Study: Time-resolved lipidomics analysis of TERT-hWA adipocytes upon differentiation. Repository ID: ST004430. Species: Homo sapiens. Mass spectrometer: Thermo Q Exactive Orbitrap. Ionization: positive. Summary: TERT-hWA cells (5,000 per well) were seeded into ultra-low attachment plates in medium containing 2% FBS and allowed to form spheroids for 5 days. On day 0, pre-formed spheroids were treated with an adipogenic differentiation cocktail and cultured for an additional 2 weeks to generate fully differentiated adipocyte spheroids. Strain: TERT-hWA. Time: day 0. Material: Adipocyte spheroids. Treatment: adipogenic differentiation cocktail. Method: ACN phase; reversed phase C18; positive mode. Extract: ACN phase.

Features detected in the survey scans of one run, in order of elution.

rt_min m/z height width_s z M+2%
8.54 381.189 3.3e4 53 - -
8.54 262.253 2.8e4 19 - -
8.54 460.306 2.8e4 43 - -
8.58 724.508 9.8e4 21 1 -
8.58 569.386 9.2e4 16 - -
8.58 696.476 5.3e4 13 - -
8.58 679.450 5.2e4 16 - -
8.58 719.855 3.9e4 149 - -
8.58 777.813 3.5e4 109 - -
8.62 754.539 7.4e4 29 - -
8.62 803.545 3.2e4 16 - -
8.62 309.168 2.7e4 45 - -
8.67 399.251 3.7e4 37 - -
8.67 548.526 3.2e4 11 - -
8.71 874.558 9.1e4 21 1 -
8.71 374.254 3.7e4 56 - -
8.71 294.192 3.4e4 35 - -
8.76 854.513 1.6e5 13 1 -
8.76 922.501 1.1e5 13 - -
8.76 787.620 9.4e4 13 - -
8.76 990.489 7.3e4 11 - -
8.76 844.484 6.4e4 11 - -
8.76 777.539 6.2e4 11 1 -
8.76 350.218 5.0e4 407 - -
8.76 404.410 4.5e4 24 - -
8.76 392.265 3.3e4 88 - -
8.76 344.207 3.3e4 88 - -
8.76 327.382 3.1e4 101 - -
8.76 330.228 3.0e4 77 - -
8.80 608.468 6.4e4 11 - -
8.80 560.424 3.6e4 131 - -
8.80 348.202 2.9e4 32 - -
8.85 330.301 3.0e4 43 - -
8.85 430.390 3.0e4 45 - -
8.89 340.212 3.3e4 48 - -
8.89 317.136 3.1e4 101 - -
8.89 343.173 2.8e4 35 - -
8.93 603.405 1.5e5 16 1 -
8.93 648.463 1.4e5 13 1 -
8.93 625.387 1.2e5 13 - -
8.93 481.474 6.6e4 21 - -
8.93 348.238 4.0e4 110 - -
8.93 312.326 3.3e4 27 - -
8.93 281.136 2.9e4 24 - -
8.93 356.910 2.7e4 13 - -
8.98 367.173 3.7e4 21 - -
8.98 310.913 3.6e4 289 - -
8.98 677.561 3.2e4 13 - -
8.98 368.872 2.9e4 21 - -
9.07 271.033 6.6e4 300 - -
9.07 499.290 5.0e4 19 - -
9.07 283.152 4.6e4 246 - -
9.07 964.786 4.1e4 56 - -
9.07 752.791 3.9e4 67 - -
9.07 803.543 3.9e4 67 - -
9.07 886.769 3.7e4 64 - -
9.07 538.800 3.3e4 51 - -
9.07 317.886 2.8e4 43 - -
9.11 280.838 3.6e4 51 - -
9.11 309.284 3.3e4 125 - -
9.11 309.131 3.1e4 67 - -
9.11 279.180 3.0e4 16 - -
9.11 271.190 2.8e4 16 - -
9.11 604.791 2.8e4 29 - -
9.11 1032.774 2.4e4 19 - -
9.16 777.813 3.3e4 56 - -
9.16 316.285 2.7e4 43 - -
9.16 311.185 2.7e4 19 - -
9.20 692.523 4.2e4 19 - -
9.20 691.486 3.7e4 13 - -
9.20 399.251 3.2e4 35 - -
9.20 460.307 2.9e4 21 - -
9.20 421.889 2.8e4 19 - -
9.24 909.547 1.4e5 13 1 -
9.24 627.536 8.5e4 13 - -
9.24 887.565 6.7e4 11 - -
9.24 768.555 3.9e4 16 - -
9.24 336.202 3.5e4 85 - -
9.24 332.243 3.4e4 16 - -
9.24 309.168 3.0e4 75 - -
9.29 352.248 3.4e4 123 - -
9.29 283.116 3.3e4 125 - -
9.29 265.180 3.0e4 93 - -
9.33 794.571 6.0e4 24 1 -
9.33 818.782 5.3e4 308 - -
9.33 340.930 3.4e4 51 - -
9.33 482.288 3.0e4 32 - -
9.33 787.842 2.9e4 43 - -
9.33 378.322 2.8e4 27 - -
9.42 269.075 5.5e4 482 - -
9.42 299.147 4.6e4 300 - -
9.42 332.916 4.4e4 248 - -
9.42 400.903 3.8e4 297 - -
9.42 283.226 3.6e4 313 - -
9.42 479.395 3.5e4 53 - -
9.42 257.137 3.3e4 123 - -
9.47 760.202 1.2e5 13 1 49
9.47 572.489 1.1e5 13 - -
9.47 647.423 9.1e4 11 - -
9.47 780.520 8.3e4 11 - -
